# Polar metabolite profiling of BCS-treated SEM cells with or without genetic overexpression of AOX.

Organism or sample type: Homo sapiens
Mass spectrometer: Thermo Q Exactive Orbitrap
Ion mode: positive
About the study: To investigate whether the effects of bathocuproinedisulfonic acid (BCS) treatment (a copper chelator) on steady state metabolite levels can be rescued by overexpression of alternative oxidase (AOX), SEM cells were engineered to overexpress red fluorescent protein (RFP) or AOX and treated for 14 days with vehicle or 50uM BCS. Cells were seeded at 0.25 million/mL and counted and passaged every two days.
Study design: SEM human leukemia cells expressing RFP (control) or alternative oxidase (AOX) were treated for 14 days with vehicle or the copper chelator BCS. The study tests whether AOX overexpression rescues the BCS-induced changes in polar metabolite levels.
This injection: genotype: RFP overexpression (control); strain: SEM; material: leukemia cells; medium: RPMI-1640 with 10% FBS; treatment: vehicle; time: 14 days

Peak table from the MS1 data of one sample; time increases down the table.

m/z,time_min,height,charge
207.158,2.03,5.1e5,-
123.080,2.03,4.1e5,-
487.097,2.03,3.6e5,-
225.148,2.03,3.5e5,-
175.148,2.03,3.4e5,-
517.329,2.03,3.3e5,-
356.262,2.03,2.9e5,-
249.169,2.03,2.8e5,-
113.059,2.03,2.8e5,-
508.374,2.03,2.7e5,-
234.133,2.03,2.6e5,-
482.322,2.03,2.5e5,-
173.080,2.03,2.4e5,-
247.153,2.03,1.7e5,-
500.303,2.03,1.7e5,-
89.059,2.03,1.6e5,-
97.064,2.03,1.6e5,-
183.137,2.03,1.4e5,-
352.130,2.06,5.9e5,-
348.062,2.06,4.4e5,-
114.037,2.06,4.3e5,-
328.195,2.06,4.2e5,-
312.237,2.06,4.2e5,-
200.164,2.06,3.9e5,-
91.054,2.06,3.5e5,-
153.090,2.06,2.7e5,-
315.226,2.06,2.6e5,-
300.226,2.06,2.3e5,-
245.137,2.06,2.3e5,-
438.167,2.06,2.1e5,-
285.093,2.06,2.0e5,-
312.113,2.06,1.8e5,-
139.075,2.06,1.8e5,-
340.209,2.06,1.7e5,-
241.143,2.06,1.5e5,-
165.127,2.06,1.4e5,-
270.206,2.06,1.4e5,-
328.108,2.06,1.3e5,-
241.169,2.08,4.3e5,-
284.169,2.08,4.2e5,-
